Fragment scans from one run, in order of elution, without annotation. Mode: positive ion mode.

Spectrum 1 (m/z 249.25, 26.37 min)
118.119 28
132.114 100
189.186 2
231.178 10

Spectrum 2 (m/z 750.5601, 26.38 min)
479.392 20
493.454 16
507.482 13
508.574 6
620.410 8
665.487 7
690.249 29
691.280 7
692.483 11
714.650 8
715.580 13
731.857 23
732.714 100
733.540 26

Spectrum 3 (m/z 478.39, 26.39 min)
97.065 3
99.044 4
113.060 2
245.890 3
263.902 4
304.905 20
322.915 19
360.840 35
418.857 2
419.853 100

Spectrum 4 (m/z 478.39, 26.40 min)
360.799 19
393.210 11
415.376 11
418.342 21
419.191 34
420.120 15
421.225 22
433.410 12
435.290 12
442.249 12
443.299 22
459.453 14
460.435 100
461.279 85

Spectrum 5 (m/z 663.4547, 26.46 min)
551.381 3
552.373 11
607.655 17
608.455 100
629.558 3
646.558 5
647.544 4

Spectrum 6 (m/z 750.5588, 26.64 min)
320.318 6
338.323 16
412.470 7
493.463 7
507.512 6
665.351 7
689.655 10
690.619 16
692.426 7
702.747 7
714.703 20
731.882 24
732.780 100
733.813 10

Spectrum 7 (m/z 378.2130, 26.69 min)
97.101 19
99.053 16
111.095 9
113.127 9
115.158 15
141.133 13
248.254 12
290.201 9
318.219 24
320.269 9
334.264 10
343.308 13
360.222 100
361.189 58

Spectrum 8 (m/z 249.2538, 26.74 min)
118.098 31
132.129 100
189.190 2
203.123 3
231.141 11

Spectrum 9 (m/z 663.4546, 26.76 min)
551.375 3
552.359 11
607.439 14
608.377 100
609.170 2
629.532 3
646.502 5
647.540 3

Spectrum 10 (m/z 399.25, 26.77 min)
199.068 15
255.152 2
296.337 2
299.168 100
353.291 2
381.290 6

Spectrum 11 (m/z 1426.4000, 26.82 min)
324.967 13
326.979 13
341.049 42
355.030 76
356.018 35
357.104 16
429.143 100
430.138 59
431.070 30
503.086 48
504.113 33
505.163 21
1408.212 18
1409.214 21

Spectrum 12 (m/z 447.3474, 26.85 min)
85.070 33
99.109 23
100.132 8
141.098 95
142.126 51
149.016 7
289.237 67
290.137 100
307.039 19
308.184 36
388.321 5
389.234 5
430.235 22
431.258 21

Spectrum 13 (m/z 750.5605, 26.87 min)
338.371 9
479.559 10
493.411 13
507.455 9
521.655 7
620.506 10
665.259 7
689.554 9
690.475 29
692.473 22
714.964 13
731.891 30
732.715 100
733.582 24

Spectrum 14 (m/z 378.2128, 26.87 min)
97.065 56
99.044 100
101.060 61
113.059 36
115.075 83
123.080 46
131.070 59
176.082 32
202.197 32
254.914 33
318.211 45
335.831 83
360.135 32
360.252 55

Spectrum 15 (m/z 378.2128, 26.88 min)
99.080 13
101.134 7
113.097 7
123.158 7
141.081 9
157.145 13
195.184 10
318.271 16
320.263 11
334.335 7
342.301 7
343.235 7
360.248 100
361.274 53

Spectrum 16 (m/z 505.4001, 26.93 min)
253.112 7
417.354 9
429.388 7
431.393 6
443.401 7
445.283 27
447.234 21
459.402 10
461.417 8
469.352 7
470.281 9
487.320 100
488.256 28
497.092 10

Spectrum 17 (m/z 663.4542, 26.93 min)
95.085 4
109.101 3
280.264 2
309.279 2
395.266 3
439.204 7
440.207 12
495.267 40
496.270 100
551.330 20
552.333 85
607.390 2
608.396 25
647.547 2

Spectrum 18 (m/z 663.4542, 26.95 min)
551.410 3
552.338 12
607.658 19
608.413 100
609.065 3
629.612 2
646.615 5
647.500 4

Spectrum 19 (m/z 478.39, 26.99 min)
97.064 2
99.044 3
113.059 2
115.076 2
263.898 3
304.904 21
322.915 20
360.840 30
418.865 2
419.853 100

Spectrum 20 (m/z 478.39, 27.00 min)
360.790 18
391.264 13
417.312 17
418.285 32
419.117 33
420.019 24
421.140 21
433.345 14
442.273 11
443.258 22
459.452 18
460.342 98
461.251 100
469.384 15

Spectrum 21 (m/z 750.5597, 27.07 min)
283.227 9
591.784 6
620.466 8
662.283 6
665.468 13
689.825 12
690.560 21
691.855 8
692.613 14
714.728 13
715.641 11
731.909 24
732.683 100
733.518 22

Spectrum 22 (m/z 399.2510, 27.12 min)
199.065 15
255.156 2
299.112 100
353.363 2
381.307 6

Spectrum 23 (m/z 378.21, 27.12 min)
97.064 57
98.858 36
99.044 82
113.060 89
115.075 69
119.123 41
123.080 72
141.091 72
184.221 38
247.977 39
266.292 41
317.819 41
335.835 100
360.258 67

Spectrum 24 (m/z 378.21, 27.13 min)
99.129 12
115.118 12
141.123 11
157.148 6
195.192 6
315.266 7
318.237 24
319.053 7
320.244 7
336.222 8
342.222 8
343.338 10
360.167 100
361.156 47

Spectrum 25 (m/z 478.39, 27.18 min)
97.065 3
99.044 4
113.059 2
263.902 3
304.904 24
322.915 21
360.840 34
419.853 100

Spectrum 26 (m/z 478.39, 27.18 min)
348.355 10
361.004 17
391.274 10
418.272 30
419.103 28
420.085 31
421.102 25
433.300 14
435.127 10
442.295 17
443.177 27
459.497 17
460.346 83
461.246 100

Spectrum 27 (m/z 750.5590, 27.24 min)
105.021 25
118.989 24
158.835 25
179.160 25
283.263 59
320.332 47
328.323 38
338.342 92
342.338 32
353.359 27
356.352 58
370.371 31
731.755 61
732.759 100

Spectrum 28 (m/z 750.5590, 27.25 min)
479.395 8
494.437 7
507.451 9
521.442 7
620.529 11
689.904 13
690.570 26
691.753 9
692.482 11
714.823 9
715.737 10
731.873 55
732.766 100
733.657 20

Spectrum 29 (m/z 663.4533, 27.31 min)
439.204 9
440.207 14
495.266 40
496.270 100
551.329 15
552.332 64
608.395 14

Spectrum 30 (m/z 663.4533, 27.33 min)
551.350 3
552.347 11
607.631 20
608.414 100
609.081 3
629.549 3
646.522 5
647.480 3

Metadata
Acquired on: LTQ Velos ETD
Method: LC-MS/MS lipidomics, positive mode
Run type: blank
Study: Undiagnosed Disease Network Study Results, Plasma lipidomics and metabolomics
